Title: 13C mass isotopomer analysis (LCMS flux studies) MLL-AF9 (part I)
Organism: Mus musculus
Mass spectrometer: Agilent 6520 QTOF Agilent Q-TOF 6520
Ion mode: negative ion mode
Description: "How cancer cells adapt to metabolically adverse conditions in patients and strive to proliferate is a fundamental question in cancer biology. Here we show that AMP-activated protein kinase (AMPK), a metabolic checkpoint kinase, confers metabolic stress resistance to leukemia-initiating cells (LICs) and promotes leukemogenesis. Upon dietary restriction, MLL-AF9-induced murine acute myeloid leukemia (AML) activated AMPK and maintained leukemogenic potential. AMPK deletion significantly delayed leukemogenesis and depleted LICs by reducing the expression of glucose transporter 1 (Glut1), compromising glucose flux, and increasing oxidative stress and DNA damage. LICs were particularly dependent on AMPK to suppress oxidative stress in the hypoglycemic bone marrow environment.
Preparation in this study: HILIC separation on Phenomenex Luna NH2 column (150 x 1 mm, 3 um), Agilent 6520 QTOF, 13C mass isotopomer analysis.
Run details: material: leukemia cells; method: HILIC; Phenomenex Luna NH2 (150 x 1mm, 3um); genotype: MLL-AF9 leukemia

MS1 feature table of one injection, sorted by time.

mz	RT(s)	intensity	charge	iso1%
432.118	683	1.6e3	-	-
334.124	685	3.5e3	-	-
287.910	687	1.3e3	-	-
863.554	690	1.7e3	-	-
153.029	693	2.0e3	-	-
271.098	695	1.4e3	-	-
161.842	700	1.7e3	-	-
161.055	701	2.4e3	-	-
480.183	701	1.3e3	1	47
202.083	702	1.7e3	-	-
248.045	702	1.3e3	-	-
392.165	703	1.5e3	-	-
188.067	705	1.6e3	-	-
487.273	705	1.2e3	-	-
165.039	707	6.0e3	-	-
819.593	707	1.7e3	-	-
207.068	707	1.7e3	-	-
174.954	707	1.6e3	-	-
303.001	708	3.2e3	-	-
171.005	708	3.1e3	-	-
152.996	708	1.7e3	-	-
349.017	708	1.4e3	-	-
303.077	708	1.4e3	-	-
445.132	708	1.3e3	-	-
345.089	709	2.8e3	-	-
465.152	709	2.2e3	-	-
271.157	709	1.3e3	-	-
426.993	710	2.3e3	-	-
551.642	710	2.1e3	1	41
250.039	710	1.5e3	-	-
233.923	711	5.1e3	-	-
232.092	711	4.1e3	-	-
233.077	711	4.1e3	-	-
1066.324	711	2.9e3	1	43
347.092	711	1.4e3	-	-
145.060	711	1.3e3	-	-
818.589	712	2.8e3	-	-
168.913	712	1.3e3	-	-
179.055	713	3.9e3	-	-
550.644	713	2.7e3	2	50
